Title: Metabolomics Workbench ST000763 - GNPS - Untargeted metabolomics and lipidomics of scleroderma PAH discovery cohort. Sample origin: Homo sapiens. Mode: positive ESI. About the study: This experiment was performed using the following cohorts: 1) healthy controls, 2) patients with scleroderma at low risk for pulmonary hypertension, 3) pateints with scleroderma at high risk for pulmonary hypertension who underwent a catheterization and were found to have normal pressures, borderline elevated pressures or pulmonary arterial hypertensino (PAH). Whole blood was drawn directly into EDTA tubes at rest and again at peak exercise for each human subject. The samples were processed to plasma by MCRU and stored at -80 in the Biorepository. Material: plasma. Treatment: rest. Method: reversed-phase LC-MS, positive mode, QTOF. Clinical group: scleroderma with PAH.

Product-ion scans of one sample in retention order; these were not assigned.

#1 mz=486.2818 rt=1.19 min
| m/z | rel. int. |
|---|---|
| 88.113 | 11 |
| 100.114 | 16 |
| 387.181 | 6 |
| 387.200 | 6 |
| 397.343 | 7 |
| 405.371 | 14 |
| 415.355 | 34 |
| 433.360 | 25 |
| 441.228 | 15 |
| 451.378 | 28 |
| 469.238 | 6 |
| 469.261 | 5 |
| 469.387 | 34 |
| 486.286 | 100 |

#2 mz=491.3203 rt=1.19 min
| m/z | rel. int. |
|---|---|
| 100.114 | 1 |
| 101.119 | 2 |
| 104.105 | 1 |
| 166.063 | 1 |
| 184.071 | 10 |
| 377.270 | 2 |
| 413.334 | 1 |
| 427.360 | 1 |
| 431.251 | 1 |
| 433.124 | 3 |
| 437.346 | 3 |
| 473.363 | 6 |
| 474.340 | 3 |
| 491.324 | 100 |

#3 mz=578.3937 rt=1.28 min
| m/z | rel. int. |
|---|---|
| 104.108 | 2 |
| 184.073 | 11 |
| 451.164 | 3 |
| 502.330 | 6 |
| 520.340 | 100 |
| 561.275 | 3 |
| 578.393 | 18 |

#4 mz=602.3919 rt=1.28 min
| m/z | rel. int. |
|---|---|
| 104.107 | 3 |
| 184.073 | 11 |
| 526.331 | 6 |
| 544.340 | 100 |
| 602.392 | 16 |

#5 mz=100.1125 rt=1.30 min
| m/z | rel. int. |
|---|---|
| 53.043 | 5 |
| 55.057 | 100 |
| 83.087 | 75 |
| 100.114 | 81 |

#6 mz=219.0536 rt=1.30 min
| m/z | rel. int. |
|---|---|
| 54.989 | 7 |
| 71.957 | 3 |
| 98.976 | 100 |
| 158.996 | 16 |
| 159.033 | 38 |
| 203.146 | 5 |

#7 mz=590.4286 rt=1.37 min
| m/z | rel. int. |
|---|---|
| 133.084 | 4 |
| 177.111 | 3 |
| 247.204 | 2 |
| 277.214 | 2 |
| 279.234 | 1 |
| 291.232 | 4 |
| 335.259 | 1 |
| 447.249 | 1 |
| 447.270 | 3 |
| 530.323 | 2 |
| 555.451 | 2 |
| 573.398 | 22 |
| 588.548 | 2 |
| 590.429 | 100 |

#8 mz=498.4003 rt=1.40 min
| m/z | rel. int. |
|---|---|
| 86.097 | 4 |
| 100.114 | 6 |
| 133.086 | 5 |
| 171.120 | 4 |
| 184.074 | 100 |
| 185.076 | 47 |
| 186.077 | 30 |
| 327.200 | 10 |
| 399.250 | 9 |
| 427.365 | 4 |
| 463.380 | 5 |
| 480.337 | 9 |
| 481.371 | 12 |
| 481.393 | 6 |

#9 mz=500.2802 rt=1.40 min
| m/z | rel. int. |
|---|---|
| 119.084 | 4 |
| 135.079 | 3 |
| 281.129 | 7 |
| 297.238 | 4 |
| 337.277 | 10 |
| 374.963 | 3 |
| 377.262 | 3 |
| 415.202 | 8 |
| 425.221 | 3 |
| 439.220 | 11 |
| 455.241 | 6 |
| 457.232 | 42 |
| 483.377 | 3 |
| 500.274 | 100 |

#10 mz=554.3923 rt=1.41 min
| m/z | rel. int. |
|---|---|
| 100.113 | 2 |
| 184.073 | 44 |
| 413.268 | 12 |
| 478.332 | 2 |
| 483.386 | 2 |
| 496.340 | 100 |
| 501.386 | 6 |
| 519.400 | 12 |
| 537.417 | 11 |
| 554.390 | 22 |

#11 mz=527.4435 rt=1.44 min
| m/z | rel. int. |
|---|---|
| 59.063 | 23 |
| 125.109 | 3 |
| 161.019 | 1 |
| 184.070 | 1 |
| 219.173 | 4 |
| 328.204 | 3 |
| 386.285 | 2 |
| 425.208 | 1 |
| 426.138 | 1 |
| 468.282 | 1 |
| 492.373 | 2 |
| 509.424 | 3 |
| 510.376 | 1 |
| 527.438 | 100 |

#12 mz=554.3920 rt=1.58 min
| m/z | rel. int. |
|---|---|
| 104.107 | 3 |
| 184.073 | 13 |
| 478.329 | 8 |
| 496.340 | 100 |
| 554.393 | 13 |

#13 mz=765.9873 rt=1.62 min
| m/z | rel. int. |
|---|---|
| 459.250 | 21 |
| 518.322 | 100 |
| 519.324 | 5 |
| 765.985 | 23 |

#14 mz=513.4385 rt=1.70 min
| m/z | rel. int. |
|---|---|
| 89.061 | 16 |
| 133.086 | 26 |
| 134.090 | 8 |
| 177.112 | 12 |
| 178.116 | 5 |
| 239.148 | 4 |
| 250.985 | 11 |
| 284.175 | 3 |
| 327.201 | 69 |
| 328.205 | 75 |
| 442.370 | 6 |
| 457.151 | 100 |
| 478.400 | 11 |
| 496.396 | 61 |

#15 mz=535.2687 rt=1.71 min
| m/z | rel. int. |
|---|---|
| 59.063 | 13 |
| 104.106 | 1 |
| 255.154 | 1 |
| 283.187 | 1 |
| 327.292 | 1 |
| 414.949 | 1 |
| 435.178 | 1 |
| 475.163 | 1 |
| 475.287 | 1 |
| 476.226 | 1 |
| 477.214 | 1 |
| 500.383 | 1 |
| 518.394 | 1 |
| 535.269 | 100 |

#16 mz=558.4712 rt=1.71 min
| m/z | rel. int. |
|---|---|
| 189.163 | 14 |
| 207.174 | 15 |
| 225.186 | 13 |
| 245.227 | 9 |
| 263.237 | 15 |
| 281.249 | 100 |
| 299.258 | 26 |
| 317.270 | 70 |
| 373.229 | 4 |
| 415.211 | 4 |
| 487.411 | 4 |
| 505.425 | 25 |
| 523.437 | 81 |
| 541.446 | 75 |

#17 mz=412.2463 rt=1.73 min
| m/z | rel. int. |
|---|---|
| 59.065 | 5 |
| 88.114 | 11 |
| 100.113 | 88 |
| 293.180 | 12 |
| 317.286 | 4 |
| 325.289 | 6 |
| 349.314 | 5 |
| 352.218 | 7 |
| 359.296 | 6 |
| 377.309 | 20 |
| 395.314 | 7 |
| 395.330 | 4 |
| 395.381 | 5 |
| 412.250 | 100 |

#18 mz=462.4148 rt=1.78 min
| m/z | rel. int. |
|---|---|
| 100.112 | 24 |
| 239.060 | 4 |
| 281.185 | 4 |
| 282.185 | 10 |
| 341.016 | 7 |
| 342.202 | 6 |
| 343.196 | 4 |
| 402.203 | 12 |
| 427.325 | 4 |
| 445.134 | 4 |
| 445.187 | 4 |
| 445.208 | 4 |
| 445.230 | 9 |
| 462.414 | 100 |

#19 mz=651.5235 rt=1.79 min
| m/z | rel. int. |
|---|---|
| 59.062 | 6 |
| 184.068 | 1 |
| 325.212 | 2 |
| 325.234 | 1 |
| 349.210 | 6 |
| 371.272 | 1 |
| 522.362 | 3 |
| 564.388 | 3 |
| 634.389 | 2 |
| 651.529 | 100 |

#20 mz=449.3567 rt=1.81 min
| m/z | rel. int. |
|---|---|
| 59.063 | 21 |
| 84.085 | 9 |
| 88.114 | 11 |
| 139.002 | 7 |
| 247.238 | 7 |
| 259.250 | 9 |
| 333.286 | 8 |
| 389.227 | 23 |
| 389.340 | 33 |
| 413.345 | 15 |
| 414.299 | 6 |
| 431.354 | 100 |
| 431.386 | 8 |
| 432.268 | 9 |

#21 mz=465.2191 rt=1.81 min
| m/z | rel. int. |
|---|---|
| 119.086 | 10 |
| 197.073 | 8 |
| 220.124 | 26 |
| 223.148 | 14 |
| 225.062 | 8 |
| 235.149 | 100 |
| 237.165 | 26 |
| 259.014 | 20 |
| 281.111 | 9 |
| 299.125 | 8 |
| 331.146 | 53 |
| 409.119 | 9 |
| 448.353 | 27 |
| 465.226 | 21 |

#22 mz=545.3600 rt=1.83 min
| m/z | rel. int. |
|---|---|
| 104.108 | 9 |
| 105.110 | 2 |
| 146.982 | 5 |
| 339.288 | 2 |
| 340.290 | 6 |
| 442.240 | 2 |
| 446.225 | 2 |
| 485.271 | 21 |
| 486.268 | 100 |
| 527.414 | 2 |

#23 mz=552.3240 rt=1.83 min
| m/z | rel. int. |
|---|---|
| 88.113 | 31 |
| 119.083 | 3 |
| 235.148 | 4 |
| 237.164 | 4 |
| 281.109 | 3 |
| 331.150 | 3 |
| 465.213 | 3 |
| 481.397 | 3 |
| 492.160 | 8 |
| 509.268 | 5 |
| 517.389 | 3 |
| 535.394 | 4 |
| 535.426 | 5 |
| 552.324 | 100 |

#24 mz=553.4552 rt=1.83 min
| m/z | rel. int. |
|---|---|
| 59.063 | 24 |
| 88.113 | 29 |
| 89.117 | 8 |
| 236.152 | 5 |
| 325.207 | 4 |
| 433.118 | 8 |
| 438.182 | 5 |
| 493.314 | 6 |
| 493.342 | 7 |
| 497.095 | 63 |
| 535.370 | 4 |
| 536.325 | 6 |
| 536.397 | 22 |
| 553.454 | 100 |

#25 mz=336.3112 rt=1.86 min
| m/z | rel. int. |
|---|---|
| 89.061 | 28 |
| 133.086 | 10 |
| 151.097 | 100 |
| 169.160 | 6 |
| 301.292 | 5 |
| 319.283 | 51 |
| 336.314 | 71 |

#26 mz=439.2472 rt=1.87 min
| m/z | rel. int. |
|---|---|
| 135.079 | 3 |
| 263.126 | 2 |
| 319.194 | 100 |
| 320.198 | 2 |
| 379.215 | 14 |
| 439.246 | 31 |

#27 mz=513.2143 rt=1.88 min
| m/z | rel. int. |
|---|---|
| 184.074 | 3 |
| 186.077 | 2 |
| 457.152 | 100 |
| 495.351 | 3 |
| 513.214 | 47 |

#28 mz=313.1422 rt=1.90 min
| m/z | rel. int. |
|---|---|
| 91.055 | 75 |
| 100.113 | 4 |
| 127.088 | 2 |
| 149.023 | 100 |
| 205.085 | 32 |
| 220.122 | 12 |
| 228.143 | 3 |
| 235.143 | 13 |
| 272.090 | 4 |
| 313.140 | 53 |

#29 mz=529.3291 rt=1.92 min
| m/z | rel. int. |
|---|---|
| 104.107 | 8 |
| 327.282 | 3 |
| 328.205 | 3 |
| 329.209 | 6 |
| 330.208 | 3 |
| 433.216 | 4 |
| 445.206 | 3 |
| 473.122 | 13 |
| 489.233 | 3 |
| 492.339 | 9 |
| 499.787 | 6 |
| 511.403 | 4 |
| 512.419 | 5 |
| 529.329 | 100 |

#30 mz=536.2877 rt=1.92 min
| m/z | rel. int. |
|---|---|
| 147.020 | 2 |
| 165.030 | 4 |
| 183.041 | 9 |
| 229.002 | 35 |
| 379.105 | 7 |
| 435.169 | 100 |
| 491.235 | 25 |
| 501.398 | 5 |
| 519.267 | 2 |
| 519.403 | 5 |
| 536.293 | 25 |

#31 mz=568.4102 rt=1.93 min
| m/z | rel. int. |
|---|---|
| 104.107 | 2 |
| 184.073 | 11 |
| 492.344 | 7 |
| 510.356 | 100 |
| 568.409 | 15 |

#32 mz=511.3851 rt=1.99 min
| m/z | rel. int. |
|---|---|
| 86.097 | 4 |
| 104.108 | 25 |
| 105.110 | 7 |
| 125.000 | 6 |
| 184.073 | 100 |
| 185.075 | 31 |
| 258.108 | 3 |
| 327.289 | 2 |
| 328.292 | 7 |
| 434.274 | 3 |
| 455.136 | 13 |
| 493.348 | 58 |
| 509.732 | 4 |

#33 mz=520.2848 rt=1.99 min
| m/z | rel. int. |
|---|---|
| 171.116 | 3 |
| 227.045 | 2 |
| 257.057 | 2 |
| 283.110 | 3 |
| 313.120 | 23 |
| 369.180 | 3 |
| 447.191 | 46 |
| 503.255 | 100 |
| 520.282 | 18 |

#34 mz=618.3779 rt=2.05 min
| m/z | rel. int. |
|---|---|
| 88.075 | 2 |
| 88.113 | 57 |
| 119.085 | 3 |
| 263.128 | 1 |
| 397.202 | 2 |
| 531.275 | 12 |
| 616.411 | 2 |
| 618.376 | 100 |

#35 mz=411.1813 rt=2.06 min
| m/z | rel. int. |
|---|---|
| 89.065 | 3 |
| 105.070 | 3 |
| 111.043 | 3 |
| 133.064 | 52 |
| 135.080 | 9 |
| 149.026 | 3 |
| 215.101 | 4 |
| 296.181 | 19 |
| 304.704 | 3 |
| 327.078 | 4 |
| 369.116 | 5 |
| 370.218 | 2 |
| 393.370 | 6 |
| 411.182 | 100 |

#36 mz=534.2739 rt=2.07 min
| m/z | rel. int. |
|---|---|
| 244.997 | 5 |
| 321.029 | 6 |
| 335.176 | 3 |
| 377.090 | 21 |
| 433.155 | 100 |
| 478.211 | 4 |
| 489.218 | 7 |
| 534.277 | 61 |

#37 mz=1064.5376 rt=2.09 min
| m/z | rel. int. |
|---|---|
| 88.112 | 2 |
| 531.275 | 11 |
| 576.326 | 100 |
| 1064.535 | 15 |

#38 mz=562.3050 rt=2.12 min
| m/z | rel. int. |
|---|---|
| 74.098 | 11 |
| 88.112 | 1 |
| 119.085 | 3 |
| 251.201 | 2 |
| 397.208 | 2 |
| 433.157 | 4 |
| 452.173 | 2 |
| 502.243 | 2 |
| 502.273 | 2 |
| 503.250 | 2 |
| 527.413 | 3 |
| 531.266 | 3 |
| 545.410 | 3 |
| 562.309 | 100 |

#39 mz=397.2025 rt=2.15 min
| m/z | rel. int. |
|---|---|
| 119.086 | 55 |
| 133.065 | 5 |
| 135.078 | 7 |
| 184.085 | 2 |
| 263.130 | 12 |
| 295.194 | 16 |
| 296.199 | 47 |
| 314.207 | 5 |
| 315.164 | 6 |
| 356.194 | 3 |
| 356.217 | 5 |
| 356.252 | 2 |
| 379.322 | 2 |
| 397.201 | 100 |

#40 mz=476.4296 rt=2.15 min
| m/z | rel. int. |
|---|---|
| 83.088 | 2 |
| 100.112 | 18 |
| 295.194 | 52 |
| 296.198 | 100 |
| 314.211 | 3 |
| 355.221 | 7 |
| 355.249 | 7 |
| 356.221 | 31 |
| 356.256 | 11 |
| 364.174 | 3 |
| 416.242 | 3 |
| 416.272 | 2 |
| 416.292 | 5 |
| 476.431 | 81 |

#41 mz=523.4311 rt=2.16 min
| m/z | rel. int. |
|---|---|
| 95.089 | 5 |
| 184.073 | 14 |
| 357.321 | 4 |
| 393.090 | 4 |
| 419.319 | 5 |
| 449.149 | 4 |
| 463.269 | 4 |
| 463.306 | 7 |
| 469.404 | 14 |
| 487.417 | 15 |
| 487.431 | 5 |
| 505.353 | 12 |
| 505.429 | 76 |
| 523.434 | 100 |

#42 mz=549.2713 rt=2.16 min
| m/z | rel. int. |
|---|---|
| 119.086 | 42 |
| 120.089 | 18 |
| 133.065 | 10 |
| 134.068 | 4 |
| 263.128 | 12 |
| 264.131 | 9 |
| 307.119 | 5 |
| 308.122 | 4 |
| 397.202 | 7 |
| 398.205 | 17 |
| 411.180 | 3 |
| 412.185 | 9 |
| 531.276 | 3 |
| 532.278 | 100 |

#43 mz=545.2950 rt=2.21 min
| m/z | rel. int. |
|---|---|
| 59.062 | 7 |
| 485.283 | 17 |
| 485.311 | 7 |
| 486.264 | 7 |
| 487.217 | 4 |
| 487.240 | 4 |
| 527.398 | 8 |
| 527.415 | 9 |
| 528.345 | 7 |
| 545.291 | 100 |

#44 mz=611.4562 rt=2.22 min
| m/z | rel. int. |
|---|---|
| 184.073 | 2 |
| 280.235 | 3 |
| 295.194 | 93 |
| 355.212 | 3 |
| 524.373 | 6 |
| 551.434 | 100 |
| 553.253 | 3 |
| 558.460 | 5 |
| 576.471 | 10 |
| 594.482 | 11 |

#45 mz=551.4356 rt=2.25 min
| m/z | rel. int. |
|---|---|
| 59.064 | 2 |
| 119.085 | 6 |
| 120.089 | 5 |
| 184.074 | 2 |
| 237.164 | 3 |
| 238.165 | 2 |
| 295.193 | 100 |
| 400.207 | 3 |
| 491.326 | 3 |
| 534.289 | 36 |
| 551.433 | 100 |

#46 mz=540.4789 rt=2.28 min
| m/z | rel. int. |
|---|---|
| 89.061 | 12 |
| 133.086 | 24 |
| 177.112 | 11 |
| 221.137 | 4 |
| 239.150 | 4 |
| 283.177 | 4 |
| 327.202 | 100 |
| 505.429 | 5 |
| 523.423 | 23 |
| 538.721 | 2 |

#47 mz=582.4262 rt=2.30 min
| m/z | rel. int. |
|---|---|
| 104.108 | 2 |
| 184.073 | 10 |
| 506.360 | 7 |
| 524.371 | 100 |
| 582.425 | 14 |

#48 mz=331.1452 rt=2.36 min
| m/z | rel. int. |
|---|---|
| 91.056 | 12 |
| 92.058 | 7 |
| 98.986 | 13 |
| 149.024 | 16 |
| 150.026 | 7 |
| 205.099 | 8 |
| 206.087 | 9 |
| 220.124 | 72 |
| 235.147 | 66 |
| 236.119 | 14 |
| 281.107 | 7 |
| 313.147 | 8 |
| 314.147 | 21 |
| 331.147 | 100 |

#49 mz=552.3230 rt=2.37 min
| m/z | rel. int. |
|---|---|
| 88.114 | 26 |
| 184.074 | 6 |
| 185.080 | 4 |
| 186.078 | 3 |
| 235.151 | 4 |
| 331.146 | 4 |
| 455.129 | 4 |
| 481.394 | 4 |
| 492.308 | 4 |
| 506.354 | 4 |
| 511.201 | 6 |
| 535.287 | 8 |
| 535.401 | 3 |
| 552.323 | 100 |

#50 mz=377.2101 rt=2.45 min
| m/z | rel. int. |
|---|---|
| 256.964 | 21 |
| 317.030 | 3 |
| 334.165 | 6 |
| 336.185 | 100 |

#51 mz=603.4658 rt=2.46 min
| m/z | rel. int. |
|---|---|
| 321.211 | 100 |
| 603.466 | 93 |

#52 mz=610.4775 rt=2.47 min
| m/z | rel. int. |
|---|---|
| 277.215 | 7 |
| 279.232 | 36 |
| 295.228 | 7 |
| 297.242 | 8 |
| 315.253 | 6 |
| 327.228 | 44 |
| 328.232 | 46 |
| 389.340 | 5 |
| 403.355 | 13 |
| 529.459 | 5 |
| 539.442 | 9 |
| 557.455 | 37 |
| 575.468 | 100 |
| 593.477 | 89 |

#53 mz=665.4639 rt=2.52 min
| m/z | rel. int. |
|---|---|
| 100.112 | 19 |
| 184.073 | 2 |
| 446.155 | 2 |
| 447.166 | 3 |
| 532.283 | 3 |
| 581.227 | 2 |
| 605.247 | 4 |
| 635.343 | 1 |
| 637.300 | 10 |
| 638.313 | 4 |
| 654.334 | 1 |
| 655.334 | 3 |
| 659.297 | 7 |
| 665.459 | 100 |

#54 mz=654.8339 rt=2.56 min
| m/z | rel. int. |
|---|---|
| 337.024 | 5 |
| 393.086 | 5 |
| 469.118 | 3 |
| 525.180 | 15 |
| 526.185 | 6 |
| 581.243 | 53 |
| 582.246 | 26 |
| 637.305 | 100 |
| 638.309 | 84 |
| 654.832 | 3 |

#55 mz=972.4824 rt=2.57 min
| m/z | rel. int. |
|---|---|
| 581.242 | 15 |
| 637.305 | 100 |
| 638.309 | 8 |
| 654.332 | 34 |
| 655.338 | 2 |
| 972.482 | 26 |

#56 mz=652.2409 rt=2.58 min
| m/z | rel. int. |
|---|---|
| 184.074 | 9 |
| 321.209 | 4 |
| 322.218 | 6 |
| 429.225 | 2 |
| 579.219 | 4 |
| 592.445 | 3 |
| 635.288 | 100 |
| 637.291 | 7 |
| 644.313 | 3 |

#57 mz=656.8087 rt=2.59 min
| m/z | rel. int. |
|---|---|
| 525.182 | 8 |
| 526.185 | 4 |
| 527.186 | 8 |
| 581.244 | 36 |
| 582.248 | 10 |
| 583.249 | 38 |
| 584.254 | 5 |
| 637.306 | 97 |
| 638.312 | 7 |
| 639.312 | 100 |
| 640.314 | 25 |
| 648.297 | 3 |
| 654.333 | 15 |
| 656.808 | 39 |

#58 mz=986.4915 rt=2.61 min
| m/z | rel. int. |
|---|---|
| 525.180 | 2 |
| 581.240 | 13 |
| 637.306 | 100 |
| 638.303 | 3 |
| 654.330 | 20 |
| 659.288 | 4 |
| 660.287 | 3 |
| 675.263 | 3 |
| 682.364 | 99 |
| 986.498 | 39 |

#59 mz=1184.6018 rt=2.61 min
| m/z | rel. int. |
|---|---|
| 119.086 | 3 |
| 397.201 | 6 |
| 411.181 | 3 |
| 531.274 | 100 |
| 548.302 | 11 |
| 637.306 | 9 |
| 654.332 | 3 |
| 1184.602 | 45 |

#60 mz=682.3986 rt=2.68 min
| m/z | rel. int. |
|---|---|
| 525.182 | 9 |
| 581.241 | 49 |
| 637.305 | 100 |

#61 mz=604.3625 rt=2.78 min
| m/z | rel. int. |
|---|---|
| 74.098 | 21 |
| 88.115 | 2 |
| 100.111 | 2 |
| 119.084 | 2 |
| 133.064 | 1 |
| 184.074 | 3 |
| 323.284 | 3 |
| 324.275 | 3 |
| 397.198 | 3 |
| 531.271 | 13 |
| 531.323 | 2 |
| 544.376 | 2 |
| 587.330 | 2 |
| 604.364 | 100 |

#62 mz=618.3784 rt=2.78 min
| m/z | rel. int. |
|---|---|
| 88.077 | 3 |
| 88.113 | 46 |
| 119.086 | 3 |
| 263.128 | 1 |
| 397.200 | 2 |
| 411.179 | 1 |
| 531.273 | 15 |
| 618.377 | 100 |

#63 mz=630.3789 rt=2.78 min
| m/z | rel. int. |
|---|---|
| 83.087 | 2 |
| 100.113 | 24 |
| 119.086 | 16 |
| 133.064 | 5 |
| 263.128 | 7 |
| 307.118 | 4 |
| 397.201 | 12 |
| 411.180 | 5 |
| 531.275 | 80 |
| 630.378 | 100 |

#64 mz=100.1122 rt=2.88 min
| m/z | rel. int. |
|---|---|
| 53.042 | 4 |
| 55.057 | 100 |
| 83.088 | 77 |
| 100.115 | 84 |

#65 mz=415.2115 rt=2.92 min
| m/z | rel. int. |
|---|---|
| 88.112 | 24 |
| 89.116 | 9 |
| 100.119 | 5 |
| 102.130 | 7 |
| 115.058 | 5 |
| 119.084 | 51 |
| 135.080 | 7 |
| 173.131 | 5 |
| 249.061 | 14 |
| 295.182 | 15 |
| 295.202 | 4 |
| 355.130 | 4 |
| 397.342 | 12 |
| 415.206 | 100 |

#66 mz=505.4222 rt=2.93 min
| m/z | rel. int. |
|---|---|
| 59.058 | 2 |
| 88.113 | 3 |
| 119.089 | 1 |
| 133.105 | 3 |
| 187.152 | 3 |
| 209.154 | 2 |
| 251.195 | 2 |
| 449.178 | 13 |
| 469.408 | 9 |
| 487.395 | 1 |
| 488.274 | 1 |
| 488.302 | 9 |
| 488.343 | 1 |
| 505.421 | 100 |

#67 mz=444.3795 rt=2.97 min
| m/z | rel. int. |
|---|---|
| 59.063 | 35 |
| 88.114 | 3 |
| 100.117 | 3 |
| 133.083 | 3 |
| 315.178 | 5 |
| 363.361 | 3 |
| 381.376 | 11 |
| 399.259 | 8 |
| 409.371 | 12 |
| 426.411 | 5 |
| 427.242 | 3 |
| 427.305 | 4 |
| 427.376 | 4 |
| 444.379 | 100 |

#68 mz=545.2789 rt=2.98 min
| m/z | rel. int. |
|---|---|
| 165.031 | 3 |
| 183.040 | 11 |
| 229.002 | 33 |
| 379.106 | 10 |
| 435.169 | 100 |
| 545.280 | 47 |

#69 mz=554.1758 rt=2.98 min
| m/z | rel. int. |
|---|---|
| 207.032 | 8 |
| 223.062 | 16 |
| 266.997 | 16 |
| 281.049 | 15 |
| 297.075 | 4 |
| 355.068 | 54 |
| 371.099 | 100 |
| 419.184 | 7 |
| 420.184 | 16 |
| 519.134 | 5 |
| 537.146 | 11 |
| 554.182 | 24 |

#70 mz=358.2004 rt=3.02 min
| m/z | rel. int. |
|---|---|
| 88.113 | 4 |
| 152.063 | 3 |
| 229.039 | 5 |
| 256.962 | 11 |
| 305.063 | 3 |
| 309.277 | 4 |
| 313.148 | 6 |
| 341.093 | 100 |
| 341.186 | 3 |
| 341.222 | 2 |
| 341.303 | 2 |
| 358.202 | 15 |

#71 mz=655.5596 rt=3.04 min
| m/z | rel. int. |
|---|---|
| 59.063 | 9 |
| 125.105 | 2 |
| 219.176 | 4 |
| 444.340 | 3 |
| 525.179 | 3 |
| 526.172 | 2 |
| 526.195 | 3 |
| 581.247 | 7 |
| 582.239 | 24 |
| 582.287 | 2 |
| 638.308 | 84 |
| 638.412 | 5 |
| 655.560 | 100 |

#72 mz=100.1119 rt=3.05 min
| m/z | rel. int. |
|---|---|
| 53.040 | 4 |
| 55.058 | 100 |
| 58.069 | 3 |
| 83.087 | 81 |
| 100.114 | 78 |

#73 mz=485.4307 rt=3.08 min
| m/z | rel. int. |
|---|---|
| 100.113 | 10 |
| 307.251 | 10 |
| 323.216 | 6 |
| 323.230 | 35 |
| 324.230 | 100 |
| 365.209 | 10 |
| 367.285 | 13 |
| 384.252 | 33 |
| 384.279 | 9 |
| 425.226 | 6 |
| 425.260 | 7 |
| 425.299 | 14 |
| 444.264 | 3 |
| 444.308 | 15 |

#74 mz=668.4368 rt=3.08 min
| m/z | rel. int. |
|---|---|
| 100.112 | 13 |
| 309.210 | 39 |
| 310.213 | 47 |
| 323.228 | 70 |
| 324.226 | 54 |
| 383.248 | 14 |
| 384.244 | 14 |
| 569.389 | 9 |
| 607.511 | 10 |
| 608.394 | 8 |
| 608.500 | 100 |
| 650.520 | 11 |
| 666.353 | 16 |
| 668.433 | 22 |

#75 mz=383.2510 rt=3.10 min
| m/z | rel. int. |
|---|---|
| 323.225 | 100 |
| 324.228 | 3 |
| 383.253 | 49 |

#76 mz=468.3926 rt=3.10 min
| m/z | rel. int. |
|---|---|
| 133.084 | 14 |
| 177.111 | 7 |
| 283.163 | 7 |
| 283.177 | 36 |
| 307.249 | 43 |
| 348.278 | 20 |
| 367.282 | 100 |
| 405.378 | 26 |
| 408.339 | 12 |
| 415.360 | 39 |
| 433.364 | 50 |
| 451.359 | 18 |
| 451.379 | 11 |
| 468.392 | 97 |

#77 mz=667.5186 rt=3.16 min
| m/z | rel. int. |
|---|---|
| 309.209 | 17 |
| 323.225 | 20 |
| 383.247 | 4 |
| 607.494 | 19 |
| 667.516 | 100 |

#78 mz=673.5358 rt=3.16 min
| m/z | rel. int. |
|---|---|
| 329.242 | 100 |
| 367.282 | 19 |
| 389.262 | 6 |
| 613.502 | 5 |
| 673.535 | 71 |

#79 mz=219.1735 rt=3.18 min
| m/z | rel. int. |
|---|---|
| 54.989 | 6 |
| 91.054 | 2 |
| 98.977 | 47 |
| 119.083 | 7 |
| 121.100 | 2 |
| 131.089 | 4 |
| 133.103 | 6 |
| 145.103 | 2 |
| 158.998 | 7 |
| 159.034 | 23 |
| 160.127 | 2 |
| 187.112 | 5 |
| 203.143 | 23 |
| 219.175 | 100 |

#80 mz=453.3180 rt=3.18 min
| m/z | rel. int. |
|---|---|
| 59.065 | 1 |
| 165.026 | 2 |
| 239.143 | 2 |
| 271.263 | 1 |
| 327.290 | 32 |
| 367.285 | 1 |
| 368.296 | 2 |
| 417.367 | 2 |
| 418.346 | 1 |
| 418.370 | 1 |
| 435.289 | 13 |
| 435.388 | 2 |
| 436.368 | 1 |
| 453.318 | 100 |

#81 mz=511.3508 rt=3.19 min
| m/z | rel. int. |
|---|---|
| 59.063 | 15 |
| 167.077 | 1 |
| 184.076 | 5 |
| 331.209 | 2 |
| 368.294 | 2 |
| 391.239 | 2 |
| 451.253 | 1 |
| 451.282 | 6 |
| 453.278 | 3 |
| 453.311 | 1 |
| 455.117 | 2 |
| 493.349 | 4 |
| 493.458 | 3 |
| 511.354 | 100 |

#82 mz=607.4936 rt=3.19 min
| m/z | rel. int. |
|---|---|
| 165.090 | 2 |
| 323.226 | 100 |
| 341.240 | 2 |
| 431.380 | 2 |
| 607.496 | 97 |

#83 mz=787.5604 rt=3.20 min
| m/z | rel. int. |
|---|---|
| 184.074 | 8 |
| 309.208 | 5 |
| 441.870 | 3 |
| 443.257 | 100 |
| 443.324 | 4 |
| 443.347 | 4 |
| 503.193 | 5 |
| 503.266 | 3 |
| 607.499 | 5 |
| 653.507 | 3 |
| 667.512 | 9 |
| 727.456 | 7 |
| 727.540 | 25 |
| 787.559 | 90 |

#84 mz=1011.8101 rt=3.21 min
| m/z | rel. int. |
|---|---|
| 309.206 | 4 |
| 635.488 | 4 |
| 653.513 | 3 |
| 667.518 | 96 |
| 705.462 | 3 |
| 726.450 | 2 |
| 727.377 | 3 |
| 727.468 | 3 |
| 727.543 | 11 |
| 951.601 | 3 |
| 951.661 | 7 |
| 951.725 | 6 |
| 951.796 | 8 |
| 1011.810 | 100 |

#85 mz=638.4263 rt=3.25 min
| m/z | rel. int. |
|---|---|
| 59.063 | 19 |
| 353.191 | 1 |
| 354.193 | 1 |
| 582.276 | 2 |
| 621.307 | 1 |
| 638.427 | 100 |

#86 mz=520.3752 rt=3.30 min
| m/z | rel. int. |
|---|---|
| 83.087 | 1 |
| 88.113 | 1 |
| 100.112 | 22 |
| 133.083 | 1 |
| 184.071 | 2 |
| 279.231 | 1 |
| 449.378 | 1 |
| 460.251 | 2 |
| 467.390 | 3 |
| 485.396 | 4 |
| 503.303 | 5 |
| 503.381 | 1 |
| 503.410 | 9 |
| 520.376 | 100 |

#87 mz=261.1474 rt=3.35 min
| m/z | rel. int. |
|---|---|
| 98.975 | 100 |
| 99.978 | 18 |
| 140.001 | 15 |
| 141.010 | 18 |
| 141.041 | 7 |
| 158.997 | 11 |
| 159.031 | 30 |
| 159.998 | 14 |
| 160.036 | 21 |
| 200.017 | 8 |
| 200.057 | 15 |
| 201.019 | 10 |
| 201.065 | 28 |
| 220.098 | 11 |

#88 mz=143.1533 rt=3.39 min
| m/z | rel. int. |
|---|---|
| 59.063 | 16 |
| 60.046 | 2 |
| 82.998 | 1 |
| 84.083 | 11 |
| 101.034 | 1 |
| 101.108 | 21 |
| 102.091 | 6 |
| 125.102 | 1 |
| 143.154 | 100 |

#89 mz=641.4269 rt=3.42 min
| m/z | rel. int. |
|---|---|
| 59.065 | 4 |
| 203.142 | 3 |
| 219.174 | 100 |
| 361.227 | 4 |
| 413.264 | 3 |
| 458.363 | 4 |
| 458.404 | 19 |
| 581.251 | 4 |
| 582.379 | 16 |
| 582.406 | 3 |
| 582.425 | 6 |
| 583.404 | 4 |
| 583.434 | 2 |
| 624.394 | 4 |

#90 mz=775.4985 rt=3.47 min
| m/z | rel. int. |
|---|---|
| 219.173 | 4 |
| 385.188 | 3 |
| 506.187 | 7 |
| 562.234 | 4 |
| 562.259 | 3 |
| 616.172 | 20 |
| 618.317 | 14 |
| 671.390 | 6 |
| 674.357 | 3 |
| 715.402 | 7 |
| 715.427 | 2 |
| 715.467 | 6 |
| 715.499 | 3 |
| 775.498 | 100 |

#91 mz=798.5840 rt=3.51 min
| m/z | rel. int. |
|---|---|
| 113.133 | 2 |
| 149.023 | 19 |
| 167.034 | 7 |
| 261.149 | 4 |
| 279.159 | 8 |
| 391.285 | 100 |
| 408.312 | 4 |
| 679.454 | 8 |
| 705.438 | 7 |
